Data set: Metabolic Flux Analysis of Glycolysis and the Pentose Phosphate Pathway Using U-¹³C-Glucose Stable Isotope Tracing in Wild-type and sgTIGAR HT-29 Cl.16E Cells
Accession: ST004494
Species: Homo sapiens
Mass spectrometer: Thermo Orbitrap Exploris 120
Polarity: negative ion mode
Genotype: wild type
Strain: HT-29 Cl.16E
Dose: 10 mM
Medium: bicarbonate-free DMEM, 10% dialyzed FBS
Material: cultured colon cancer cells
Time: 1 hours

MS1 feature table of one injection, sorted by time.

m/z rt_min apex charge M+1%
611.9580 6.24 3.1e5 - -
296.8823 6.24 3.0e5 - -
786.4720 6.24 2.6e5 2 77
88.0404 6.24 2.6e5 - -
202.0788 6.25 1.6e6 1 16
217.0030 6.25 1.6e6 - -
508.9983 6.25 1.5e6 - -
431.0389 6.25 1.3e6 1 32
202.0263 6.25 1.1e6 - -
625.9346 6.25 8.5e5 - -
794.9513 6.25 6.8e5 2 81
545.9684 6.25 5.4e5 1 33
607.9244 6.25 4.6e5 - -
304.4706 6.25 2.8e5 2 50
447.9913 6.25 2.8e5 - -
603.9565 6.25 2.8e5 - -
399.9175 6.25 2.6e5 - -
235.9737 6.25 2.4e5 - -
395.9133 6.25 2.3e5 - -
311.4693 6.25 2.3e5 - -
1039.9685 6.25 2.1e5 1 54
260.8608 6.25 2.1e5 - -
1049.4505 6.25 2.1e5 - -
408.0115 6.25 2.0e5 - -
293.4858 6.25 1.9e5 - -
466.0021 6.25 9.3e5 - -
195.0331 6.25 8.8e5 - -
538.9480 6.25 7.7e5 2 58
792.4447 6.25 7.5e5 - -
565.9553 6.25 6.1e5 - -
591.9932 6.25 4.6e5 - -
278.8717 6.25 4.1e5 - -
398.9209 6.25 2.8e5 - -
272.4805 6.25 2.6e5 - -
157.0357 6.25 2.3e5 - -
576.9461 6.25 2.2e5 2 61
275.0885 6.25 2.1e5 - -
852.4217 6.25 1.9e5 2 69
781.4560 6.26 1.2e6 1 62
197.0398 6.26 9.5e5 - -
